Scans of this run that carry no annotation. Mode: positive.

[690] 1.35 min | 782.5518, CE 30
**big peaks (>25%)** 116.1072, 782.5569, 527.9553, 580.2769, 437.0163, 775.3954, 63.0790, 65.8972

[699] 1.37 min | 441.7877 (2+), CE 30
**big peaks (>25%)** 102.0917, 334.7263, 123.1169, 202.1071, 216.1231
**mid-size peaks (5-25%)** 441.7853, 284.1852, 699.4022, 81.0704, 485.2848, 234.1774, 84.0816, 585.3675, 193.1395, 628.4167, 62.0607
**small peaks (<5%)** 115.0398, 254.9874

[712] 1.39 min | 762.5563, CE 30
**big peaks (>25%)** 92.1060, 92.1000, 102.1206, 79.0158

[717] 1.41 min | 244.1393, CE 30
**big peaks (>25%)** 119.0191, 161.0658, 142.0349, 179.0763, 137.0294, 101.0087
**mid-size peaks (5-25%)** 160.0455, 143.0553, 124.0247, 184.0824
**small peaks (<5%)** 161.0293, 101.9500, 134.9737

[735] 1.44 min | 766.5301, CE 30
**big peaks (>25%)** 92.1025, 89.0601, 262.8277, 551.9705, 184.0723, 400.3004, 92.1091, 243.1341

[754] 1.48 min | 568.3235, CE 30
**big peaks (>25%)** 427.3043, 184.0735, 92.1010, 115.0389, 432.8347, 214.8393, 208.9462
**mid-size peaks (5-25%)** 53.9398

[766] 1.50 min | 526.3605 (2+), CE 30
**big peaks (>25%)** 102.0917, 209.1166, 526.3631, 135.0804, 385.2700, 251.1643
**mid-size peaks (5-25%)** 92.1053, 334.7263, 184.1692, 868.5469, 375.7644, 951.1123, 123.1171, 92.1002, 202.1074, 885.2968, 200.6425, 284.1865

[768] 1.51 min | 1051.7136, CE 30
**big peaks (>25%)** 102.0918, 92.1056, 92.1009, 819.5209, 827.1295, 230.0810, 788.7349, 314.3416, 792.6823, 364.7484, 285.1821

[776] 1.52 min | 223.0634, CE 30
**big peaks (>25%)** 149.0230, 92.1020, 223.0630, 83.8982, 138.0913, 116.9856, 61.9794, 50.0413

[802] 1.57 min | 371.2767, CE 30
**big peaks (>25%)** 371.2752, 91.0579, 285.0088, 129.0546, 59.0613
**mid-size peaks (5-25%)** 352.1737, 309.7795, 55.8956, 77.9136

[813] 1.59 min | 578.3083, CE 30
**big peaks (>25%)** 404.4861, 92.8891, 141.9266, 65.9180

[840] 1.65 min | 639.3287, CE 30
**big peaks (>25%)** 639.3236, 92.1027, 548.4846, 480.7872
**mid-size peaks (5-25%)** 511.4527, 223.7950, 149.0849

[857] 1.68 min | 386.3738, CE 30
**big peaks (>25%)** 328.3204
**mid-size peaks (5-25%)** 111.1315, 244.1361, 153.9227, 66.9537, 53.9347

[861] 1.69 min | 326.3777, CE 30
**big peaks (>25%)** 326.3776
**small peaks (<5%)** 186.2214

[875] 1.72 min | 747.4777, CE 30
**big peaks (>25%)** 59.0612, 92.1010
**mid-size peaks (5-25%)** 586.2268, 92.9573, 712.8655, 114.8454, 522.6588, 550.3533, 260.1352, 279.1240, 82.0558

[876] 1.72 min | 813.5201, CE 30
**big peaks (>25%)** 750.5234, 84.0813, 92.1007, 102.0918, 736.5013, 706.4838, 168.1378, 423.3178, 421.3064, 138.1272, 580.5878, 92.1057, 70.0659, 453.3332, 261.3271, 634.7520, 222.8305, 506.6819

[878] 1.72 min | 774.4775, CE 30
**big peaks (>25%)** 92.1024, 529.8398, 423.1999, 415.1707, 627.8990, 147.9093, 59.9583, 68.0968

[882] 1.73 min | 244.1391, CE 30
**big peaks (>25%)** 119.0191, 161.0657, 142.0348, 179.0760, 137.0298
**mid-size peaks (5-25%)** 101.0086, 160.0452, 92.1039, 124.0245, 143.0552
**small peaks (<5%)** 184.0820

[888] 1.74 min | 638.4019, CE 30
**big peaks (>25%)** 184.0731
**mid-size peaks (5-25%)** 92.1021, 349.3404, 271.7184, 86.0969, 111.9556

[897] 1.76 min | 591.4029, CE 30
**big peaks (>25%)** 59.0612

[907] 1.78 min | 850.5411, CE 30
**big peaks (>25%)** 850.5308, 92.1011, 285.1803, 84.0812, 768.4567, 92.1064, 123.1168, 818.8351, 801.7548, 197.2152, 61.9993, 80.0402

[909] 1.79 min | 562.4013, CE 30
**big peaks (>25%)** 88.1126
**mid-size peaks (5-25%)** 106.0027, 106.1602, 96.5883, 234.6466, 98.7382, 163.8555, 56.2422, 57.5223, 50.1368

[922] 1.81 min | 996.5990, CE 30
**big peaks (>25%)** 216.1229, 92.1032, 123.1169, 298.2001, 166.1585, 600.2330, 654.1381

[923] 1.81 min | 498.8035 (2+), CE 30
**big peaks (>25%)** 216.1228, 284.6827, 202.1061, 123.1168, 323.4793, 395.6760, 94.4377, 268.2382, 312.9552, 346.4607, 93.7939, 151.1659, 144.2328, 74.8919

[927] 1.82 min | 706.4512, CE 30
**big peaks (>25%)** 237.1119, 184.0733, 293.1741, 209.1172
**mid-size peaks (5-25%)** 615.3488, 671.4120, 259.1693, 559.2863, 219.1740, 323.1841, 411.2354, 379.2482
**small peaks (<5%)** 83.0496, 181.0494, 92.1052, 476.0270, 503.2230, 640.2011

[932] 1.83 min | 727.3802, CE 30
**big peaks (>25%)** 727.3793, 92.1025, 341.3058, 354.8323, 552.8740, 334.7644

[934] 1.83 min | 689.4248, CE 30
**big peaks (>25%)** 237.1126, 209.1180, 293.1740
**mid-size peaks (5-25%)** 658.8269, 496.7911, 279.7406, 679.8320

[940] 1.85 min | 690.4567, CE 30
**big peaks (>25%)** 259.1690
**mid-size peaks (5-25%)** 85.0289, 203.1064, 221.1171
**small peaks (<5%)** 92.1052, 57.0706, 543.2925, 259.1970, 323.1864, 163.1121, 599.3544, 267.1218, 220.8226, 451.7888, 259.1406, 314.6872, 338.4067, 92.1000

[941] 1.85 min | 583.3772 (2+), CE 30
**big peaks (>25%)** 583.3751, 123.1170, 375.7662, 216.1228, 202.1072, 284.6830, 476.3147, 84.0813, 913.4034, 81.0704, 998.6959, 184.0737, 519.9724, 533.3348, 284.1841, 92.1053, 414.8039
**mid-size peaks (5-25%)** 128.3749

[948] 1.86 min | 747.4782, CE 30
**big peaks (>25%)** 59.0612, 92.1039, 281.7454, 729.6139
**mid-size peaks (5-25%)** 107.8769, 66.9783, 201.0457, 402.9958, 96.0219

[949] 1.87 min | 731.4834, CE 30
**big peaks (>25%)** 59.0613
**small peaks (<5%)** 92.1039, 697.3145, 116.8972, 641.5826

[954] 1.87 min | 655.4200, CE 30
**big peaks (>25%)** 259.1689
**mid-size peaks (5-25%)** 203.1060, 92.1050
**small peaks (<5%)** 59.0612, 452.4623, 649.6696, 62.0489, 500.1882, 647.3553, 137.1348

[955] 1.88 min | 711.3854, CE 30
**big peaks (>25%)** 92.1019, 711.3856, 618.1985, 443.2206, 474.2991, 223.1169, 276.7782
**mid-size peaks (5-25%)** 51.0406

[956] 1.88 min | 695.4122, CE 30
**big peaks (>25%)** 695.4114
**mid-size peaks (5-25%)** 203.2072, 602.8107, 409.3124, 168.8774, 388.6799, 93.0217, 98.8555, 52.9431

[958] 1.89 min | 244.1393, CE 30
**big peaks (>25%)** 119.0191, 161.0658, 142.0348, 179.0762, 137.0295, 101.0087
**mid-size peaks (5-25%)** 160.0451, 184.0815, 124.0247, 143.0555, 203.1112
**small peaks (<5%)** 92.1048, 82.9989, 68.0345, 107.8523, 82.9785

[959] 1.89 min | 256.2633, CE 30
**big peaks (>25%)** 256.2630
**mid-size peaks (5-25%)** 92.1020

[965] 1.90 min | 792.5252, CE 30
**big peaks (>25%)** 92.1053, 184.0728, 457.1500, 92.1000, 645.3658, 281.2648, 286.9187, 106.0273

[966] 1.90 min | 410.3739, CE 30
**big peaks (>25%)** 59.0612
**mid-size peaks (5-25%)** 178.0185, 126.8924, 62.0571, 54.9641, 66.0318

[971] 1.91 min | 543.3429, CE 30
**big peaks (>25%)** 59.0612
**small peaks (<5%)** 92.1025

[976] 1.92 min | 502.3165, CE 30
**big peaks (>25%)** 92.1051, 133.1013, 149.0964, 92.0997, 59.0611, 79.9599, 180.1916, 184.0746, 264.3094, 61.9561

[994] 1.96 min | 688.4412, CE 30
**big peaks (>25%)** 259.1692
**mid-size peaks (5-25%)** 219.1015, 184.0738, 92.1055, 92.1007, 257.1505, 219.1730, 72.9680, 394.4100, 286.8400

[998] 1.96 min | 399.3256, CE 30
**big peaks (>25%)** 399.3250, 59.0612, 287.2007
**mid-size peaks (5-25%)** 87.9921, 92.1025

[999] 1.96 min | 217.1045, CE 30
**big peaks (>25%)** 217.1044
**mid-size peaks (5-25%)** 194.0108, 175.9980, 114.0919, 92.1010, 113.8937, 56.0531

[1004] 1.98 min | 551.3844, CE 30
**big peaks (>25%)** 59.0612
**small peaks (<5%)** 92.1048, 92.1000, 226.2861, 299.0575, 83.0619, 104.0048

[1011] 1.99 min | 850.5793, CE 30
**big peaks (>25%)** 184.0729
**mid-size peaks (5-25%)** 301.1896, 350.0619, 337.0836, 256.8403, 588.7155, 159.8923, 82.0211

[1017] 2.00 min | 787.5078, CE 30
**big peaks (>25%)** 59.0612, 92.1022
**mid-size peaks (5-25%)** 411.8712, 457.6815, 256.9206, 249.2885, 332.2990

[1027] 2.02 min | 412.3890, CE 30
**big peaks (>25%)** 59.0612
**mid-size peaks (5-25%)** 92.1024
**small peaks (<5%)** 359.2253, 302.1683, 220.1820, 313.9208, 301.0046

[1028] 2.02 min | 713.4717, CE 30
**big peaks (>25%)** 59.0613, 92.1046
**mid-size peaks (5-25%)** 544.6619, 626.8320, 65.0947, 267.0491, 185.9341

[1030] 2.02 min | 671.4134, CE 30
**big peaks (>25%)** 671.4153, 219.1731, 92.1054, 247.1686, 237.1119, 92.1003
**mid-size peaks (5-25%)** 59.0611, 595.8076, 212.7846, 191.1056, 307.8338, 250.8973

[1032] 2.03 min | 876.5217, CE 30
**big peaks (>25%)** 184.0733, 92.1017, 341.3003, 92.1067, 275.3176, 134.1302, 450.1190, 75.8733, 85.0070

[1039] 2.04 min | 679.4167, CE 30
**big peaks (>25%)** 679.4174
**small peaks (<5%)** 184.0737, 59.0612, 99.0049, 561.7835, 648.8571, 407.1006, 370.3153, 142.9746, 177.8493

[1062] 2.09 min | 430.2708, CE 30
**big peaks (>25%)** 192.0415, 174.0309
**mid-size peaks (5-25%)** 59.0612, 175.0157, 372.2199, 133.9885, 151.0151, 311.2935, 133.0042, 157.0046, 173.0322, 92.1009, 132.0069, 390.2291, 151.9994, 191.0437
**small peaks (<5%)** 91.8765, 77.8752

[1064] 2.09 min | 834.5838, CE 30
**big peaks (>25%)** 184.0732
**mid-size peaks (5-25%)** 86.0971
**small peaks (<5%)** 753.0397, 559.3644, 353.8812, 533.1816, 92.1013, 582.9052, 87.0330, 124.9994

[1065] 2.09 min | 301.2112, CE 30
**big peaks (>25%)** 301.2111
**mid-size peaks (5-25%)** 234.8204, 134.9234, 290.9262, 142.8154, 92.1040, 63.0357, 86.0609

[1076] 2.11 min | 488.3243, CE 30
**big peaks (>25%)** 192.0414, 174.0310, 92.1051
**mid-size peaks (5-25%)** 59.0612, 430.2683, 372.2178, 92.0997, 175.0146, 473.5524

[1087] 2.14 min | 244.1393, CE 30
**big peaks (>25%)** 119.0190, 161.0657, 142.0349, 179.0762, 137.0291, 101.0086
**mid-size peaks (5-25%)** 160.0453, 124.0246, 143.0544, 184.0809
**small peaks (<5%)** 92.1025, 101.9499, 128.9015, 136.9444

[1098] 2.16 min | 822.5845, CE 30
**big peaks (>25%)** 184.0737
**mid-size peaks (5-25%)** 184.0875, 788.5872, 92.1039, 661.5673, 384.7767

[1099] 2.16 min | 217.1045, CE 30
**big peaks (>25%)** 217.1046
**mid-size peaks (5-25%)** 114.0919, 185.1136, 80.0028, 92.1024

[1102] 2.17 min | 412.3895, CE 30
**big peaks (>25%)** 59.0612
**mid-size peaks (5-25%)** 92.1058, 92.1000, 160.0742, 230.9648, 123.0566, 68.0727, 50.9989

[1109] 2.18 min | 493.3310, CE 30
**big peaks (>25%)** 59.0613, 269.0803, 307.1342, 92.1058, 251.0698, 384.0547
**mid-size peaks (5-25%)** 102.1338, 57.0708, 130.0754

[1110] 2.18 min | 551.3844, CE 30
**big peaks (>25%)** 59.0612
**mid-size peaks (5-25%)** 282.6685, 88.3189, 104.5869, 282.3762, 52.6507, 146.0422, 129.7397, 223.4693, 90.7497

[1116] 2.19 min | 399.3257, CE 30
**big peaks (>25%)** 399.3236, 59.0611, 109.1016, 92.1036, 191.1068, 295.6784
**mid-size peaks (5-25%)** 114.0706, 85.1017, 296.7216, 233.0732, 241.1534

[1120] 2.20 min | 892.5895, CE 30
**big peaks (>25%)** 184.0733
**mid-size peaks (5-25%)** 92.1062, 92.1002, 224.7858, 133.8681

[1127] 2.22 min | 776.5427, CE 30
**big peaks (>25%)** 184.0731, 92.1051
**mid-size peaks (5-25%)** 467.0109, 125.8972, 404.2350, 219.0751, 367.2479, 74.9403, 82.9452, 259.9787, 122.9338, 63.0935

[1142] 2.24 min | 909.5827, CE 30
**big peaks (>25%)** 92.1019, 543.0817, 129.6152, 264.4573, 257.6458, 109.4571, 125.8518, 66.6887

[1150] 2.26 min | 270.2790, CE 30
**big peaks (>25%)** 270.2782, 92.1024, 143.0698, 198.8203, 78.9852, 117.1061

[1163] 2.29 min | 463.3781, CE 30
**big peaks (>25%)** 59.0612, 92.1047, 139.0758, 445.3661, 83.0862, 177.0908, 309.9179, 57.0710

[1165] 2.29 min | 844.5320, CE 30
**big peaks (>25%)** 184.0732
**mid-size peaks (5-25%)** 641.5159, 109.8914, 163.7210, 218.6689, 209.6421, 266.4674, 123.6282

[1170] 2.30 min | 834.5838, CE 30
**big peaks (>25%)** 184.0732
**mid-size peaks (5-25%)** 86.0969, 403.7898
**small peaks (<5%)** 264.1085, 304.0110, 420.7796, 124.9989, 439.6623, 420.8432, 92.1028, 177.8584, 61.9500

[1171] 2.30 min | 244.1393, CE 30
**big peaks (>25%)** 119.0190, 161.0657, 142.0349, 179.0761
**mid-size peaks (5-25%)** 101.0087, 137.0294, 160.0451, 124.0241, 184.0824, 91.9566, 203.1129
**small peaks (<5%)** 62.0429, 79.1124

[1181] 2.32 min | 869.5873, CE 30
**big peaks (>25%)** 92.1019, 687.5831, 757.4471, 590.9481, 282.0042, 595.2350, 339.3359, 338.0889, 357.0396, 133.1585

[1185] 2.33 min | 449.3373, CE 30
**big peaks (>25%)** 59.0612
**mid-size peaks (5-25%)** 57.9718, 89.9796, 281.1523, 125.1599

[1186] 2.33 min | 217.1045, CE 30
**big peaks (>25%)** 217.1044, 92.1042
**mid-size peaks (5-25%)** 114.0917, 133.9885, 138.8443

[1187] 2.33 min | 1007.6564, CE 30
**big peaks (>25%)** 599.0621, 800.5068, 137.1723, 502.8730, 334.2201, 70.9914

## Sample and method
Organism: Homo sapiens
Instrument: Thermo Q Exactive Orbitrap
Run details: method: lipidomics, positive mode; material: cultured CD34+-derived reticulocytes; extract: MeOH:MeCN:H2O (5:3:2)
Project: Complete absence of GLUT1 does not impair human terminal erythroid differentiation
